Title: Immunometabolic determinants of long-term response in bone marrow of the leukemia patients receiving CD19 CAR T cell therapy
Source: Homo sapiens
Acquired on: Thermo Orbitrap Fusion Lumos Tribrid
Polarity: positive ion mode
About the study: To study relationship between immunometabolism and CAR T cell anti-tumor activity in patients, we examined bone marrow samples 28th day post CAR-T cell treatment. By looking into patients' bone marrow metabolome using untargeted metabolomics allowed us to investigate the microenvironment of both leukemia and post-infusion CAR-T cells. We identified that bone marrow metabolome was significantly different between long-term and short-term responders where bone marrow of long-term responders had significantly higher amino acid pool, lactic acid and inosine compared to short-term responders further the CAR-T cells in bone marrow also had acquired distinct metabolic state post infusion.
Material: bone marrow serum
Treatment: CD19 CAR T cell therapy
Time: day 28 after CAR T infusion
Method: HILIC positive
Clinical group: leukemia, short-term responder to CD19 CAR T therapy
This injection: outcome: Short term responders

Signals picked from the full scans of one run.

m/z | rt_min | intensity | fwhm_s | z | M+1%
125.1073 | 6.25 | 7.4e5 | 12 | - | -
267.1339 | 6.25 | 6.4e5 | 3 | 1 | 20
101.0709 | 6.25 | 3.0e5 | 18 | - | -
490.2846 | 6.26 | 5.1e5 | 5 | 1 | 24
139.9879 | 6.26 | 2.4e5 | 9 | - | -
99.0665 | 6.26 | 2.0e5 | 4 | - | -
118.0862 | 6.27 | 1.5e6 | 3 | - | -
244.0929 | 6.27 | 1.5e6 | 3 | 1 | 8
266.0748 | 6.27 | 8.7e5 | 4 | 1 | 9
285.1234 | 6.27 | 2.5e5 | 8 | 1 | 21
251.1279 | 6.27 | 2.0e5 | 2 | - | -
140.0019 | 6.28 | 1.1e6 | 15 | - | -
106.0862 | 6.28 | 1.1e6 | 2 | - | -
86.0964 | 6.28 | 1.0e6 | 13 | - | -
83.0604 | 6.28 | 8.4e5 | 3 | - | -
134.1176 | 6.28 | 4.7e5 | 4 | - | -
89.0345 | 6.28 | 3.2e5 | 4 | - | -
209.1173 | 6.28 | 3.2e5 | 3 | - | -
444.3796 | 6.28 | 3.0e5 | 18 | - | -
88.0505 | 6.28 | 2.9e5 | 7 | - | -
467.1521 | 6.28 | 2.4e5 | 2 | - | -
446.2595 | 6.29 | 1.2e6 | 5 | 1 | 16
152.0473 | 6.29 | 2.4e5 | 21 | - | -
432.3108 | 6.29 | 2.3e5 | 6 | 1 | 27
454.2928 | 6.29 | 2.1e5 | 4 | - | -
89.0709 | 6.30 | 3.4e5 | 8 | - | -
105.0658 | 6.31 | 4.0e5 | 4 | - | -
85.0284 | 6.31 | 3.7e5 | 4 | - | -
402.2336 | 6.32 | 1.7e6 | 5 | 1 | 17
209.0557 | 6.32 | 8.8e5 | 3 | 1 | 10
277.0894 | 6.32 | 4.3e5 | 4 | - | -
155.0451 | 6.32 | 3.8e5 | 3 | - | -
412.2847 | 6.32 | 3.7e5 | 5 | 1 | 28
283.0327 | 6.32 | 2.9e5 | 4 | - | -
130.0975 | 6.32 | 2.4e5 | 12 | - | -
179.0452 | 6.32 | 2.1e5 | 3 | - | -
385.2068 | 6.32 | 2.0e5 | 5 | - | -
83.0604 | 6.33 | 9.5e5 | 6 | 1 | 5
380.2560 | 6.33 | 9.1e5 | 4 | 1 | 24
399.2506 | 6.33 | 4.9e5 | 44 | - | -
